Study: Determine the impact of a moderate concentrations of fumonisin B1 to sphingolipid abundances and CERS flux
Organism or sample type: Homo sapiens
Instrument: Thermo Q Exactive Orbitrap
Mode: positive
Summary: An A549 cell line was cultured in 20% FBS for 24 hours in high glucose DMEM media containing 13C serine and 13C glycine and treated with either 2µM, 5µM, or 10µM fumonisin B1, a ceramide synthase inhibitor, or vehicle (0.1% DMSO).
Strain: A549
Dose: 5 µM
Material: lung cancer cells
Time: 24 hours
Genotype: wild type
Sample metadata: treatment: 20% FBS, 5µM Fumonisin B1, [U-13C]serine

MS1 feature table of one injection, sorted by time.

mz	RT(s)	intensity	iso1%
835.759	1019	5.5e5	-
839.711	1019	1.6e5	-
908.772	1019	1.3e6	58
948.793	1019	4.8e5	-
1324.870	1019	3.0e5	-
698.666	1021	3.0e5	44
703.622	1021	2.6e5	36
550.593	1021	2.4e5	42
952.746	1021	2.0e5	-
1795.489	1021	2.1e5	138
1456.018	1022	2.6e5	36
663.629	1022	2.4e5	50
1449.056	1023	1.2e6	-
1451.062	1023	5.1e5	39
1797.488	1023	2.9e5	83
1323.870	1023	2.8e5	-
951.742	1023	2.8e5	-
1475.993	1023	2.8e5	86
1454.011	1023	5.8e5	104
1004.865	1024	2.8e5	-
1325.869	1024	1.9e5	-
947.790	1024	1.4e6	-
1450.059	1024	1.2e6	-
1432.029	1024	3.5e5	85
903.664	1024	2.3e5	74
887.690	1025	7.1e5	74
928.774	1026	2.8e5	-
1005.869	1026	2.0e5	-
883.794	1026	1.8e5	-
1578.428	1027	3.1e5	-
808.776	1027	1.6e5	60
1799.487	1027	1.6e5	-
930.850	1027	1.2e6	-
1572.431	1027	7.4e5	143
1001.758	1027	4.0e5	63
725.686	1027	2.6e5	-
1017.733	1027	1.7e5	61
929.778	1028	1.8e5	32
729.637	1028	3.0e5	47
507.514	1028	2.3e5	-
1579.428	1028	1.7e5	-
935.808	1028	1.6e5	81
1202.337	1029	1.3e6	113
724.682	1029	4.9e5	-
689.645	1029	2.2e5	-
924.794	1031	4.3e5	-
839.789	1033	3.8e5	-
923.791	1034	1.3e6	-
927.743	1034	3.3e5	59
838.787	1035	5.4e5	-
931.853	1037	7.8e5	-
1502.008	1038	2.0e5	100
864.803	1039	4.7e5	-
1480.026	1039	5.3e5	-
801.695	1040	7.7e5	54
533.530	1040	4.8e5	36
1459.048	1040	2.3e5	-
1478.081	1040	1.8e5	-
865.806	1041	3.1e5	-
550.556	1041	3.6e5	37
555.512	1041	2.1e5	-
1481.030	1042	4.8e5	50
1458.045	1042	2.5e5	-
1475.072	1043	1.1e6	85
873.775	1043	7.4e5	31
980.866	1043	4.9e5	-
551.504	1043	2.8e5	-
942.850	1043	1.7e5	69
817.669	1043	1.7e5	-
523.473	1043	3.9e5	43
877.727	1043	2.2e5	-
970.787	1044	6.1e5	71
872.772	1046	1.2e6	-
981.869	1046	3.3e5	-
1002.850	1048	1.9e5	77
750.698	1049	3.6e5	49
755.653	1050	2.0e5	57
722.593	1050	7.0e5	-
718.641	1051	4.5e5	-
721.590	1052	1.3e6	-
952.834	1053	6.6e5	69
500.473	1053	5.8e5	33
907.774	1053	4.8e5	-
738.654	1053	2.6e5	25
914.819	1053	2.6e5	77
822.756	1053	2.5e5	66
860.771	1053	2.3e5	67
932.777	1053	2.1e5	-
723.597	1053	1.9e5	-
486.457	1054	1.8e6	29
370.355	1054	5.4e5	16
934.787	1054	5.0e5	59
730.687	1054	4.6e5	-
752.622	1054	4.5e5	50
737.564	1054	2.8e5	60
972.802	1054	3.7e5	68
737.651	1055	9.4e5	-
666.619	1056	5.9e5	53
671.574	1057	4.7e5	50
984.562	1073	2.8e5	51
627.537	1073	2.1e5	40
439.886	1082	2.1e5	-
418.881	1092	2.9e5	-
440.863	1092	2.8e5	-
705.645	1105	2.0e5	-
572.864	1107	1.8e5	-
594.846	1113	1.8e5	-
